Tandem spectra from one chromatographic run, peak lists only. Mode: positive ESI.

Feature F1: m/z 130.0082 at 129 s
125.9611 [5]
122.0195 [2]
120.0237 [4]
115.9641 [2]
113.9638 [57]
111.9685 [3]
107.9505 [5]
102.0218 [2]
99.0136 [2]
97.0074 [14]
96.0093 [9]
90.9477 [2]
89.9399 [5]
88.9526 [6]
88.0231 [7]
88.0043 [8]
87.0041 [100]
86.0064 [5]
84.0808 [4]
84.0445 [13]
79.0180 [2]
78.9971 [5]
77.9989 [15]
74.0239 [2]
72.9374 [7]
71.9295 [4]
71.0494 [2]
60.0561 [3]

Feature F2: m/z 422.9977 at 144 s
422.9978 [100]
416.1330 [5]
407.2905 [4]
347.1289 [5]
242.9782 [20]
241.9856 [7]
240.9815 [45]
224.0195 [6]
223.0158 [47]
222.0222 [4]
221.0189 [26]
220.9350 [5]
192.1487 [4]
191.1987 [4]
90.9767 [5]

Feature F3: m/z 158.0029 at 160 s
158.0029 [3]
153.9560 [6]
146.9615 [15]
141.9591 [5]
135.9457 [25]
131.9745 [14]
128.9510 [49]
125.9614 [9]
125.0027 [100]
113.9638 [47]
112.0759 [2]
111.9684 [7]
107.9506 [10]
106.9920 [90]
98.0965 [4]
97.0649 [4]
97.0076 [46]
90.9766 [13]
90.9477 [11]
88.9685 [9]
86.0965 [4]
78.9972 [18]
74.0239 [3]
73.9451 [3]
72.9374 [13]
72.0811 [6]
70.9580 [3]
55.9349 [31]

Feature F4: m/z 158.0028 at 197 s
158.0028 [3]
153.9557 [6]
146.9614 [11]
135.9456 [16]
131.9743 [13]
128.9509 [36]
125.9611 [4]
125.0027 [100]
113.9638 [30]
107.9504 [8]
106.9920 [85]
102.0913 [3]
99.0440 [2]
98.0965 [4]
97.0649 [3]
97.0076 [41]
95.0854 [3]
91.8881 [2]
90.9766 [28]
90.9477 [7]
88.9684 [7]
86.0964 [4]
78.9972 [18]
72.9374 [8]
72.0810 [8]
70.9581 [2]
70.0654 [2]
55.9348 [21]

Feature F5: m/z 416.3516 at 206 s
416.3516 [100]
343.7473 [8]
255.1972 [8]
250.9007 [8]
195.1478 [8]
190.7829 [7]
148.1597 [7]
147.0652 [8]
118.9352 [8]
114.0026 [6]
101.0596 [8]
90.9764 [7]
85.9769 [9]
78.0414 [6]
65.8930 [6]

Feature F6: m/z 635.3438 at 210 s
538.2896 [6]
466.2332 [24]
464.2169 [11]
418.3214 [7]
388.1955 [19]
387.1911 [100]
332.9037 [7]
299.1386 [19]
281.2892 [7]
142.1806 [5]
120.8537 [5]
97.8827 [5]
89.0599 [8]
83.0795 [6]
66.9951 [5]
63.0303 [5]
55.9901 [4]
52.8941 [4]

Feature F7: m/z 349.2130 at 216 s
349.2123 [5]
295.2271 [5]
277.2165 [3]
266.2331 [2]
239.8764 [2]
225.1321 [14]
224.1280 [100]
196.0971 [24]
193.8820 [2]
188.0609 [2]
153.0907 [2]
133.1016 [2]
129.0070 [2]
126.0913 [4]
117.1566 [2]
108.0809 [7]
97.0648 [2]
90.9766 [7]
83.0856 [3]
82.9449 [2]
81.0700 [2]
56.9546 [1]
55.0547 [2]

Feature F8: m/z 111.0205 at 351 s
107.0008 [1]
106.0149 [2]
106.0042 [1]
100.0243 [2]
98.9613 [2]
98.0072 [18]
97.0095 [44]
96.0093 [11]
91.8897 [2]
90.9478 [3]
89.0019 [43]
88.0042 [90]
87.0041 [100]
83.0604 [2]
78.9991 [2]
78.9556 [1]
77.9989 [10]
73.9763 [1]
72.9372 [2]
70.0654 [5]
69.0451 [1]
68.9825 [1]
67.0547 [1]
60.0449 [2]
56.9652 [3]
55.0547 [2]

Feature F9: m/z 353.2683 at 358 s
353.2662 [100]
329.9690 [11]
284.8135 [11]
276.8134 [11]
261.2212 [56]
243.2106 [24]
163.1480 [12]
159.1171 [17]
149.1330 [15]
145.1014 [11]
135.1174 [24]
131.0860 [12]
123.1172 [22]
123.0420 [12]
121.1016 [35]
109.1014 [16]
107.0857 [14]
97.0648 [14]
95.0857 [30]
93.0700 [26]
90.0633 [11]
89.0598 [28]
85.1013 [17]
83.0856 [11]
81.0701 [35]
71.0859 [21]
69.0703 [18]
57.0704 [25]

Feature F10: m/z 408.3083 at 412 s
406.2924 [3]
362.3033 [3]
267.1756 [3]
266.1726 [22]
251.1808 [12]
250.1776 [87]
248.1620 [9]
236.1616 [11]
221.1749 [25]
220.1671 [4]
206.1518 [11]
195.1228 [12]
192.1360 [11]
184.8894 [2]
178.1203 [13]
164.1045 [13]
151.0971 [2]
150.0890 [16]
137.0814 [2]
136.0735 [8]
133.0861 [5]
122.0577 [8]
108.0420 [8]
95.0342 [4]
94.0263 [37]
89.0597 [9]
81.0186 [100]
57.0703 [2]

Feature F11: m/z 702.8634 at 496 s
534.5491 [1]
501.5813 [1]
456.2777 [1]
430.9135 [3]
375.9297 [2]
362.9258 [14]
320.2882 [1]
294.9393 [3]
260.8102 [1]
232.0264 [1]
227.9554 [4]
226.9514 [100]
186.1154 [1]
185.2079 [1]
185.1332 [1]
159.9678 [1]
158.9640 [65]
112.0821 [1]
109.0786 [1]
91.8886 [5]
90.9766 [57]
58.9574 [1]

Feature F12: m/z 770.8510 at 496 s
753.6003 [3]
694.4831 [3]
362.9258 [14]
256.7196 [3]
226.9514 [100]
191.8259 [2]
158.9640 [59]
110.1320 [3]
90.9766 [57]
69.0067 [2]

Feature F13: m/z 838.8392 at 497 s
801.6035 [5]
738.9478 [6]
566.3603 [5]
476.3869 [5]
446.0316 [5]
430.9147 [6]
373.9037 [5]
362.9261 [11]
304.1868 [4]
226.9514 [100]
190.2057 [5]
158.9641 [52]
155.0563 [4]
112.9397 [4]
90.9766 [45]
69.0964 [4]
67.0286 [3]
52.0238 [3]

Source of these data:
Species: Homo sapiens
MS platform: Q Exactive
Study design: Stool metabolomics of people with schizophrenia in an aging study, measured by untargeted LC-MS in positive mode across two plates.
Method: positive mode, Q Exactive
Material: stool
Clinical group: schizophrenia
Study: Schizophrenia and aging study
Accession: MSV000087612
